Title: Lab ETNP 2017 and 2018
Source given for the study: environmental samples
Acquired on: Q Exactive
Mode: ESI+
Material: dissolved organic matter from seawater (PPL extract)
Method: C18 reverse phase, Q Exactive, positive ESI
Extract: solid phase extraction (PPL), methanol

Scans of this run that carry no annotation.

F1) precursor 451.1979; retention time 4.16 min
	119.0854 <48.8>
	121.1008 <44.7>
	123.0805 <42.9>
	131.0856 <44.1>
	173.0960 <46.5>
	189.0907 <47.4>
	203.1069 <42.4>
	205.0861 <45.7>
	225.1273 <49.0>
	241.1222 <45.7>
	253.1219 <41.8>
	255.1380 <43.4>
	283.1319 <42.7>
	285.1486 <42.8>
	295.1328 <44.4>
	299.1265 <49.1>
	299.1636 <44.7>
	309.1480 <57.1>
	313.1421 <49.4>
	327.1595 <52.7>
	341.1747 <58.9>
	351.1586 <44.6>
	355.1531 <54.4>
	369.1697 <89.1>
	387.1813 <82.6>
	415.1761 <100.0>
	433.1441 <42.0>
	433.1910 <71.8>

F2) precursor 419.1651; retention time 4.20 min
	83.0494 <5.4>
	107.0852 <6.9>
	109.0650 <6.0>
	119.0857 <7.1>
	133.1013 <5.5>
	173.0964 <7.4>
	211.1115 <6.1>
	251.1435 <6.2>
	253.1227 <6.4>
	255.1377 <5.4>
	267.1380 <7.2>
	281.1524 <6.4>
	299.1646 <5.2>
	309.1487 <10.0>
	313.1442 <5.8>
	323.1272 <5.4>
	327.1597 <9.0>
	337.1435 <7.9>
	341.1392 <7.1>
	355.1534 <12.6>
	355.1920 <9.5>
	373.1634 <9.4>
	373.2030 <5.1>
	383.1441 <8.1>
	387.1468 <5.2>
	401.1544 <15.3>
	401.1980 <8.1>
	419.1687 <100.0>

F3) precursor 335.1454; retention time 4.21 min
	79.0544 <1.5>
	107.0856 <1.8>
	157.1014 <1.6>
	159.1171 <1.7>
	163.0326 <1.8>
	164.0403 <31.1>
	165.0481 <44.1>
	171.1168 <1.9>
	173.0961 <1.3>
	185.1323 <1.4>
	187.1116 <2.0>
	201.1277 <1.8>
	215.1069 <1.8>
	229.1228 <2.7>
	243.1380 <2.9>
	257.1173 <1.3>
	271.1328 <3.5>
	271.1691 <1.7>
	273.1479 <1.4>
	275.1281 <1.9>
	289.1425 <4.6>
	299.1259 <2.2>
	299.1644 <1.5>
	317.1332 <21.0>
	317.1738 <2.0>
	335.1429 <100.0>

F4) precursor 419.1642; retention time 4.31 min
	119.0857 <5.9>
	145.1016 <5.7>
	159.1176 <5.9>
	171.1173 <6.0>
	197.0967 <5.7>
	211.1125 <7.3>
	215.1075 <5.5>
	225.1277 <7.0>
	239.1440 <5.7>
	253.1230 <5.4>
	267.1398 <7.7>
	281.1554 <5.5>
	295.1343 <7.7>
	309.1499 <7.3>
	309.1861 <6.1>
	313.1444 <6.3>
	327.1605 <8.2>
	337.1813 <5.4>
	341.1403 <8.0>
	355.1542 <11.5>
	355.1887 <9.7>
	373.1648 <6.7>
	373.2067 <6.8>
	383.1444 <8.6>
	383.1889 <7.3>
	401.1518 <16.4>
	401.2079 <13.6>
	419.1699 <100.0>

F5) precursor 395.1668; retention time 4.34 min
	93.0698 <26.8>
	119.0854 <31.0>
	123.0806 <27.7>
	159.1174 <28.8>
	171.1172 <31.4>
	189.0909 <26.1>
	201.1268 <29.0>
	215.1071 <29.2>
	225.1275 <26.8>
	229.1227 <35.1>
	243.1382 <41.4>
	257.1174 <30.3>
	257.1525 <25.8>
	271.1332 <41.6>
	285.1489 <50.8>
	289.1438 <43.7>
	299.1284 <36.4>
	303.1600 <35.2>
	313.1436 <44.7>
	313.1800 <35.4>
	317.1388 <60.9>
	331.1541 <66.9>
	349.1650 <47.5>
	359.1486 <59.4>
	359.1862 <25.6>
	377.1580 <83.4>
	378.1600 <31.6>
	395.1688 <100.0>

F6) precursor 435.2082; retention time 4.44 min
	83.0493 <19.4>
	93.0698 <21.9>
	107.0854 <29.2>
	109.0650 <30.2>
	119.0856 <21.9>
	133.1008 <22.8>
	187.1114 <23.5>
	201.0908 <19.5>
	211.1120 <20.3>
	213.1275 <21.5>
	225.1271 <22.6>
	283.1324 <25.4>
	283.1692 <20.0>
	293.1528 <21.4>
	297.1481 <26.9>
	311.1275 <20.8>
	311.1634 <25.1>
	325.1808 <25.7>
	339.1581 <22.8>
	353.1757 <35.2>
	371.1853 <37.2>
	389.1569 <20.9>
	389.1956 <27.0>
	399.1818 <35.8>
	403.1356 <22.3>
	417.1479 <25.9>
	417.1973 <53.5>
	435.2068 <100.0>

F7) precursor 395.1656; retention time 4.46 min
	95.0855 <26.5>
	109.0646 <25.3>
	119.0852 <28.0>
	123.0802 <24.1>
	157.1011 <25.0>
	173.0958 <21.6>
	177.0909 <22.0>
	185.0965 <22.1>
	187.1114 <25.2>
	203.1066 <25.2>
	211.1130 <23.2>
	225.1271 <23.8>
	229.1225 <30.7>
	243.1391 <28.4>
	271.1328 <29.8>
	285.1483 <28.9>
	289.1436 <27.4>
	299.1277 <26.6>
	313.1438 <31.3>
	313.1806 <21.6>
	317.1382 <36.5>
	331.1538 <60.4>
	331.1902 <28.1>
	349.1641 <36.5>
	359.1468 <35.4>
	359.1806 <24.6>
	377.1569 <54.2>
	395.1687 <100.0>

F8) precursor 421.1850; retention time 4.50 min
	93.0698 <10.5>
	95.0855 <10.8>
	107.0856 <10.7>
	109.0646 <10.5>
	119.0856 <11.9>
	121.1017 <12.2>
	123.0804 <11.7>
	133.1012 <11.1>
	135.0803 <10.4>
	159.1169 <10.7>
	177.0906 <12.5>
	199.1117 <11.5>
	241.1227 <11.7>
	255.1393 <13.6>
	269.1536 <10.5>
	297.1486 <15.7>
	311.1638 <13.6>
	315.1586 <11.7>
	325.1433 <16.5>
	329.1743 <11.9>
	339.1584 <16.2>
	343.1537 <16.1>
	357.1694 <22.4>
	357.2067 <11.7>
	375.1794 <16.4>
	385.1612 <15.6>
	403.1740 <35.3>
	421.1884 <100.0>

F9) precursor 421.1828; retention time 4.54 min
	95.0857 <32.0>
	107.0855 <33.9>
	109.0650 <31.8>
	119.0856 <32.5>
	121.1012 <36.2>
	123.0806 <32.0>
	135.0805 <34.1>
	157.1011 <40.5>
	159.1171 <36.9>
	183.1171 <36.9>
	189.0906 <31.4>
	255.1380 <35.0>
	269.1540 <40.1>
	283.1692 <46.9>
	297.1489 <55.1>
	301.1430 <39.3>
	311.1638 <52.3>
	325.1432 <39.8>
	329.1753 <39.9>
	339.1580 <41.5>
	343.1546 <43.9>
	357.1689 <66.3>
	357.2069 <34.4>
	361.1648 <36.2>
	375.1799 <48.8>
	385.1621 <69.8>
	403.1727 <100.0>
	403.2147 <30.6>

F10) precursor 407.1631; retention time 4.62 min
	107.0855 <18.3>
	119.0856 <13.0>
	123.0802 <13.0>
	145.1012 <11.4>
	157.1014 <12.5>
	171.1168 <16.6>
	197.1328 <11.9>
	213.0908 <12.0>
	215.1066 <11.5>
	241.1221 <11.8>
	269.1177 <11.8>
	269.1534 <16.5>
	283.1331 <13.2>
	283.1692 <12.9>
	297.1486 <15.6>
	301.1435 <18.3>
	301.1799 <11.7>
	315.1590 <17.9>
	325.1792 <13.6>
	329.1376 <14.9>
	343.1606 <18.6>
	343.1863 <19.8>
	361.1642 <15.7>
	371.1435 <17.0>
	371.1899 <21.8>
	389.1533 <25.2>
	389.2032 <18.9>
	407.1656 <100.0>

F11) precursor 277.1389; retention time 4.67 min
	105.0182 <8.1>
	129.0181 <11.0>
	133.0495 <19.7>
	139.0025 <3.6>
	157.0495 <100.0>
	203.0910 <3.7>
	277.1399 <12.5>

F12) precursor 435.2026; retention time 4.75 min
	81.0702 <12.1>
	95.0856 <16.0>
	107.0856 <15.7>
	119.0856 <18.8>
	123.0807 <15.4>
	133.1012 <14.6>
	145.1014 <15.6>
	161.0965 <12.7>
	173.0957 <11.0>
	187.1120 <11.2>
	195.1171 <11.1>
	203.1070 <11.6>
	213.0914 <11.6>
	217.1220 <13.4>
	269.1176 <14.1>
	269.1531 <12.5>
	271.1335 <11.6>
	311.1641 <19.4>
	325.1440 <12.2>
	325.1804 <12.6>
	329.1743 <14.6>
	339.1591 <11.6>
	343.1537 <11.1>
	353.1752 <19.6>
	371.1826 <25.5>
	399.1784 <25.6>
	417.1916 <23.3>
	435.2090 <100.0>

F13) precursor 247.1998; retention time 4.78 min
	187.1116 <1.3>
	201.1278 <1.6>
	214.1340 <34.9>
	227.1835 <1.3>
	229.1249 <1.3>
	229.1578 <12.8>
	229.1897 <1.5>
	247.1999 <100.0>

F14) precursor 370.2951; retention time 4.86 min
	81.0685 <6.9>
	98.0948 <3.7>
	123.1150 <17.7>
	154.1591 <3.5>
	187.1116 <5.8>
	205.1225 <9.6>
	215.1073 <4.7>
	233.1174 <12.6>
	251.1280 <9.7>
	261.1115 <2.9>
	271.1684 <2.6>
	289.1423 <2.9>
	289.1792 <4.7>
	307.1534 <3.9>
	317.1744 <5.6>
	335.1508 <4.7>
	335.1855 <84.5>
	353.1587 <5.6>
	353.1966 <10.1>
	370.2959 <100.0>

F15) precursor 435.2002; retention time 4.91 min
	93.0699 <12.8>
	107.0857 <18.5>
	109.0648 <13.8>
	119.0857 <15.0>
	123.0805 <13.9>
	133.1017 <14.1>
	135.0806 <12.1>
	137.0966 <12.5>
	157.1015 <16.1>
	159.1165 <12.9>
	165.0479 <24.1>
	203.1070 <12.1>
	211.1484 <12.0>
	227.1062 <13.6>
	241.1229 <12.7>
	283.1690 <14.1>
	293.1545 <13.0>
	315.1603 <12.6>
	325.1801 <12.4>
	329.1757 <13.5>
	339.1585 <13.8>
	353.1743 <12.8>
	357.1691 <15.4>
	371.1830 <23.2>
	399.1781 <16.0>
	417.1884 <25.1>
	418.1916 <12.0>
	435.2052 <100.0>

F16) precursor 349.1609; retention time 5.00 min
	79.0546 <1.5>
	93.0698 <1.4>
	95.0856 <1.4>
	107.0855 <2.2>
	119.0852 <1.5>
	121.1011 <1.4>
	145.1016 <1.4>
	157.1016 <1.4>
	163.0322 <1.5>
	164.0403 <30.4>
	165.0481 <44.1>
	173.0962 <1.4>
	187.1116 <1.4>
	197.1325 <1.4>
	229.1230 <1.5>
	243.1384 <2.4>
	257.1533 <2.3>
	271.1330 <1.5>
	285.1492 <2.8>
	285.1850 <2.4>
	289.1428 <1.5>
	303.1599 <2.7>
	313.1438 <1.6>
	313.1803 <2.0>
	317.1322 <13.7>
	331.1521 <5.3>
	331.1911 <3.1>
	349.1590 <100.0>

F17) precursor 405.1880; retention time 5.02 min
	93.0700 <11.5>
	105.0697 <9.2>
	107.0856 <10.6>
	109.0647 <8.9>
	133.1012 <10.8>
	159.1169 <9.5>
	161.0960 <9.0>
	171.1167 <12.0>
	173.0961 <8.9>
	195.1167 <9.3>
	199.1120 <9.2>
	211.1114 <10.1>
	239.1432 <9.1>
	267.1381 <9.3>
	281.1534 <14.0>
	295.1694 <10.6>
	299.1639 <12.0>
	313.1803 <9.6>
	323.1637 <9.4>
	341.1752 <16.6>
	341.2120 <11.2>
	359.1857 <14.4>
	369.1671 <13.5>
	369.2079 <8.9>
	373.1651 <8.8>
	387.1776 <28.2>
	387.2189 <10.5>
	405.1934 <100.0>

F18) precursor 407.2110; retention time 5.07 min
	97.0647 <27.3>
	107.0857 <26.8>
	109.1014 <25.1>
	119.0857 <36.0>
	121.1014 <37.1>
	133.1010 <36.7>
	157.1010 <40.1>
	159.1167 <26.7>
	161.0963 <31.3>
	171.1168 <31.5>
	175.1123 <28.8>
	191.1060 <30.3>
	269.1530 <29.2>
	297.1490 <29.3>
	311.1652 <28.0>
	315.1605 <30.1>
	325.1795 <34.4>
	329.1753 <43.7>
	343.1913 <61.1>
	347.1463 <24.1>
	347.1843 <30.2>
	357.1705 <26.9>
	361.2012 <39.4>
	371.1463 <41.2>
	371.1869 <28.2>
	389.1568 <30.2>
	389.1953 <41.3>
	407.2148 <100.0>

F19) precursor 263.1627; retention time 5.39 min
	89.0596 <8.2>
	93.0697 <4.4>
	95.0854 <4.8>
	107.0856 <5.0>
	109.1010 <5.1>
	119.0857 <4.9>
	121.1012 <4.1>
	123.0805 <8.1>
	133.1013 <4.7>
	145.1011 <3.6>
	147.1165 <3.9>
	157.1011 <4.1>
	159.1166 <4.5>
	161.0955 <4.4>
	163.1326 <3.6>
	165.0480 <5.2>
	175.1121 <4.7>
	179.1067 <3.6>
	189.0906 <5.4>
	199.1479 <3.7>
	203.1063 <5.2>
	203.1435 <5.8>
	217.1232 <3.9>
	217.1588 <5.8>
	221.0745 <4.9>
	245.1177 <4.4>
	245.1540 <10.9>
	263.1623 <100.0>

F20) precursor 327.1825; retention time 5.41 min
	95.0854 <4.4>
	107.0856 <3.2>
	109.0648 <3.3>
	123.0802 <5.7>
	179.1066 <4.2>
	197.1535 <4.7>
	207.1015 <100.0>
	235.0964 <37.2>
	253.1070 <30.5>

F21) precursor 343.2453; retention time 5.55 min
	81.0701 <0.8>
	83.0855 <0.8>
	93.0697 <0.9>
	95.0854 <1.4>
	97.0646 <0.7>
	105.0698 <0.6>
	107.0853 <0.8>
	109.1013 <1.5>
	119.0854 <1.1>
	121.1010 <1.3>
	123.0801 <1.2>
	123.1166 <0.7>
	133.1012 <1.0>
	137.0960 <0.8>
	165.0483 <1.3>
	171.1170 <0.9>
	197.1330 <0.6>
	209.1331 <0.7>
	237.1641 <0.7>
	240.2326 <1.4>
	279.2316 <1.2>
	280.1996 <0.9>
	283.1332 <0.9>
	283.1693 <0.8>
	297.1843 <1.3>
	325.1439 <0.7>
	325.1796 <2.0>
	343.2456 <100.0>

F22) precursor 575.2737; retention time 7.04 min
	327.2504 <22.7>
	355.2466 <3.0>
	493.3499 <100.0>
	495.3553 <6.1>
	575.2747 <31.3>

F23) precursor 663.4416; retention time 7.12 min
	206.7884 <3.4>
	237.8776 <3.8>
	274.1187 <3.6>
	327.0755 <6.2>
	383.1397 <8.2>
	439.2022 <11.8>
	495.2658 <25.3>
	551.3288 <9.9>
	607.3826 <15.3>
	663.4446 <100.0>

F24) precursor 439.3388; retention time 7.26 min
	357.1470 <100.0>
	371.1631 <10.4>
	439.3394 <95.8>

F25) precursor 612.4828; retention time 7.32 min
	89.0599 <4.4>
	95.0856 <3.2>
	101.0709 <5.4>
	151.0970 <3.3>
	219.1744 <3.5>
	249.1849 <55.7>
	291.1605 <6.8>
	291.1952 <100.0>
	305.2673 <4.6>
	327.2496 <6.4>
	612.4814 <62.5>

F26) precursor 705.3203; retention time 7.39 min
	357.1474 <100.0>
	371.1631 <81.7>
	705.3205 <58.4>

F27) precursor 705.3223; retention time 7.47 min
	357.1472 <99.6>
	371.1630 <100.0>
	705.3207 <62.3>

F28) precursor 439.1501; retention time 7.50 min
	311.2195 <31.6>
	357.1472 <62.5>
	371.1630 <100.0>

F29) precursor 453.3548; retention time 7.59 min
	283.2242 <12.9>
	371.1630 <100.0>
	453.3553 <92.2>

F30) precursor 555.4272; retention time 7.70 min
	166.0591 <1.8>
	193.1228 <7.1>
	194.1258 <4.4>
	221.1173 <20.9>
	222.1202 <14.4>
	234.1588 <2.1>
	265.1434 <2.3>
	482.3510 <2.0>
	505.9341 <2.3>
	555.4235 <100.0>

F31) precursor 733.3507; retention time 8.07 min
	371.1631 <100.0>
	385.1788 <93.1>
	733.3525 <66.7>

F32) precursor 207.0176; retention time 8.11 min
	115.9641 <100.0>
	116.9720 <7.5>
	133.9747 <36.0>
	156.9907 <7.7>
	165.9910 <7.5>
	184.0016 <14.7>

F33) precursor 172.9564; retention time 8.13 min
	90.9033 <35.4>
	99.0033 <13.9>
	108.9138 <3.5>
	122.0193 <69.5>
	131.9298 <27.6>
	132.0036 <16.1>
	145.0353 <4.0>
	149.9405 <95.4>
	150.0142 <100.0>
	167.9510 <8.7>
	172.9564 <8.5>
